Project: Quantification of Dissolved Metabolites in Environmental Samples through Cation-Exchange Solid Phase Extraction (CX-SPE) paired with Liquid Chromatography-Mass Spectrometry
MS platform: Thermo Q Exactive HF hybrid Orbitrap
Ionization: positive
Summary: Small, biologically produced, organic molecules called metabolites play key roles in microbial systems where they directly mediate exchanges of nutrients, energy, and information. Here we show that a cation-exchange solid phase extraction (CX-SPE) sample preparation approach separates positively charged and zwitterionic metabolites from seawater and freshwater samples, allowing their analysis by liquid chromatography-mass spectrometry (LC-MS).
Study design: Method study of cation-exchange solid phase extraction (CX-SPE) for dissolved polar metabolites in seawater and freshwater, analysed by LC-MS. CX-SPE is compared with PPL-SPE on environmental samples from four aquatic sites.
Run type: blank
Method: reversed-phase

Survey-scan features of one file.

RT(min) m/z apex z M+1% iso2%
6.91 230.096 1.0e5 - - -
6.91 230.085 9.3e4 - - -
6.91 312.196 8.1e4 - - -
6.91 342.207 6.1e4 - - -
6.93 230.154 7.7e4 - - -
6.93 205.122 1.4e5 - - -
6.93 190.123 7.7e4 - - -
6.94 284.186 1.7e5 1 19 -
6.94 98.995 1.1e5 - - -
6.94 105.034 8.4e4 - - -
6.94 181.122 3.2e5 1 12 -
6.94 207.558 6.4e4 - - -
6.95 259.133 1.3e5 - - -
6.95 221.163 1.1e5 - - -
6.95 187.045 7.5e4 - - -
6.95 200.178 7.5e4 - - -
6.95 272.186 6.0e4 - - -
6.95 227.128 1.3e5 - - -
6.96 205.086 2.5e5 1 19 -
6.96 102.092 2.2e5 - - -
6.96 222.525 7.1e4 - - -
6.96 138.128 1.2e5 - - -
6.96 226.180 9.4e4 - - -
6.96 234.112 8.6e4 - - -
6.97 249.149 7.0e4 - - -
6.98 175.076 2.7e5 1 15 -
6.98 246.243 8.9e4 - - -
6.98 246.170 1.2e5 - - -
6.98 184.133 6.3e4 - - -
7.00 284.128 6.5e4 - - -
7.00 350.175 8.8e4 - - -
7.01 126.006 6.7e4 - - -
7.02 188.564 4.2e5 - - -
7.02 188.107 1.4e5 - - -
7.02 300.196 6.4e4 - - -
7.02 302.139 7.2e4 - - -
7.02 387.088 6.5e4 - - -
7.03 163.112 3.6e5 1 12 -
7.06 284.186 4.4e5 1 15 -
7.06 438.083 3.6e5 - - -
7.06 189.091 3.4e5 1 14 -
7.06 231.102 1.0e5 - - -
7.06 277.144 7.8e4 - - -
7.06 180.068 6.0e4 - - -
7.06 105.034 1.0e5 - - -
7.06 155.107 8.9e4 - - -
7.06 109.102 8.8e4 - - -
7.07 202.123 7.2e4 - - -
7.07 173.096 6.2e4 - - -
7.08 191.107 3.0e5 1 11 -
7.08 230.096 1.0e5 - - -
7.08 157.122 1.7e5 - - -
7.08 241.141 1.4e5 - - -
7.09 439.087 8.4e4 - - -
7.09 109.042 6.2e4 - - -
7.10 188.564 4.0e5 - - -
7.10 219.102 1.9e5 1 19 -
7.10 229.068 1.3e5 - - -
7.10 428.117 2.0e5 1 25 -
7.10 233.111 2.0e5 - - -
7.10 284.961 1.3e5 - - -
7.10 286.958 1.3e5 - - -
7.10 299.092 1.1e5 - - -
7.10 414.192 6.4e4 - - -
7.11 490.064 1.4e5 1 30 -
7.11 393.079 1.2e5 - - -
7.11 222.526 6.1e4 - - -
7.12 361.144 7.4e4 - - -
7.12 349.259 7.1e4 - - -
7.13 219.138 8.6e4 - - -
7.14 188.564 4.0e5 - - -
7.15 188.107 4.4e5 1 13 -
7.17 260.114 1.1e5 - - -
7.17 273.089 8.9e4 - - -
7.18 243.102 6.4e4 - - -
7.18 111.021 4.2e5 - - -
7.18 178.123 1.7e5 - - -
7.18 278.118 1.2e5 - - -
7.18 221.154 5.9e4 - - -
7.19 175.112 7.2e4 - - -
7.19 260.128 7.0e4 - - -
7.19 186.091 5.9e4 - - -
7.20 241.086 3.3e5 1 13 -
7.20 199.566 1.2e5 - - -
7.20 221.117 9.8e4 - - -
7.20 226.144 8.9e4 - - -
7.20 188.543 7.0e4 - - -
7.20 201.560 6.5e4 - - -
7.21 336.160 2.2e5 - - -
7.21 233.117 1.1e5 - - -
7.22 190.123 9.4e4 - - -
7.22 217.144 4.3e5 1 10 -
7.22 169.075 2.7e5 2 16 -
7.22 189.589 2.0e5 2 19 -
7.22 337.144 1.9e5 - - -
7.22 199.133 1.8e5 - - -
7.22 153.127 1.6e5 - - -
7.22 296.117 8.5e4 - - -
7.22 249.091 7.1e4 - - -
7.23 212.165 4.4e5 1 13 -
7.23 230.175 3.5e5 1 15 -
7.23 227.070 3.2e5 1 14 -
7.23 211.079 1.8e5 - - -
7.23 135.117 9.5e4 - - -
7.23 186.556 8.1e4 - - -
7.23 228.105 7.5e4 - - -
7.23 235.075 6.8e4 - - -
7.23 405.116 3.3e5 1 27 -
7.23 194.552 1.5e5 - - -
7.23 165.128 1.1e5 - - -
7.23 275.233 7.3e4 - - -
7.24 440.153 3.8e5 1 26 -
7.24 502.100 7.6e4 - - -
7.25 215.107 3.7e5 1 21 -
7.25 518.095 2.4e5 1 31 -
7.25 235.097 1.5e5 - - -
7.25 461.103 1.3e5 1 31 -
7.25 256.046 1.6e5 - - -
7.25 271.079 1.1e5 - - -
7.26 309.112 8.2e4 - - -
7.26 370.202 6.3e4 - - -
7.28 204.139 7.4e4 - - -
7.28 364.191 1.8e5 1 29 -
7.28 277.180 9.5e4 - - -
7.29 217.086 6.4e4 - - -
7.29 207.084 2.6e5 1 14 -
7.29 235.115 8.5e4 - - -
7.30 210.092 3.5e5 1 15 -
7.30 220.079 1.2e5 - - -
7.30 225.094 7.1e4 - - -
7.31 225.030 1.4e5 - - -
7.31 214.943 6.6e4 - - -
7.32 181.122 1.5e5 - - -
7.32 181.041 5.8e4 - - -
7.33 257.027 2.8e5 1 15 -
7.33 239.016 1.4e5 1 17 -
7.34 223.064 1.6e5 - - -
7.34 320.165 1.4e5 1 25 -
7.34 227.107 1.6e5 1 17 -
7.34 381.204 9.4e4 - - -
7.35 312.196 1.4e5 1 33 -
7.35 157.122 8.8e4 - - -
7.36 188.564 4.0e5 - - -
7.36 139.112 1.1e5 - - -
7.36 161.096 6.5e4 - - -
7.36 177.091 2.4e5 1 12 -
7.37 145.170 6.0e4 - - -
7.37 108.081 6.0e4 - - -
7.38 269.081 2.9e5 1 16 -
7.38 229.086 1.6e5 - - -
7.38 281.081 7.2e4 - - -
7.38 251.071 3.8e5 1 15 -
7.38 215.557 2.3e5 2 21 -
7.38 245.118 1.0e5 - - -
7.38 165.068 8.9e4 - - -
7.38 207.102 7.6e4 - - -
7.39 189.091 3.4e5 1 15 -
7.39 376.155 8.0e4 - - -
7.40 183.988 5.8e4 - - -
7.41 223.115 2.0e5 1 15 -
7.42 156.984 3.8e5 - - -
7.42 216.196 6.3e4 - - -
7.43 169.009 7.7e4 - - -
7.44 188.107 9.0e4 - - -
7.44 277.155 7.1e4 - - -
7.44 219.102 2.2e5 1 16 -
7.44 291.159 7.8e4 - - -
7.45 271.097 5.8e4 - - -
7.47 237.094 8.2e4 - - -
7.47 422.197 7.9e4 - - -
7.47 249.112 2.5e5 - - -
7.47 181.090 1.3e5 - - -
7.48 232.170 1.4e5 - - -
7.48 223.097 1.5e5 - - -
7.49 188.564 4.5e5 - - -
7.49 183.079 1.1e5 - - -
7.49 116.015 7.6e4 - - -
7.49 231.077 6.3e4 - - -
7.49 212.033 6.0e4 - - -
7.49 162.565 6.0e4 - - -
7.49 283.097 8.6e4 - - -
7.49 123.551 7.2e4 - - -
7.49 295.173 7.0e4 - - -
7.49 299.128 6.7e4 - - -
7.49 206.102 6.1e4 - - -
7.50 103.032 2.0e5 - - -
7.50 271.079 9.4e4 - - -
7.50 181.122 9.1e4 - - -
7.50 199.615 9.0e4 - - -
7.50 271.133 8.6e4 - - -
7.50 140.021 3.9e5 - - -
7.50 157.029 1.3e5 - - -
7.50 216.160 1.2e5 - - -
7.50 295.275 6.6e4 - - -
7.51 391.332 3.7e5 1 24 -
7.51 218.152 3.5e5 1 18 -
7.51 259.178 2.2e5 1 15 -
7.51 350.175 1.8e5 1 28 -
7.51 197.167 1.5e5 - - -
7.51 184.003 1.3e5 - - -
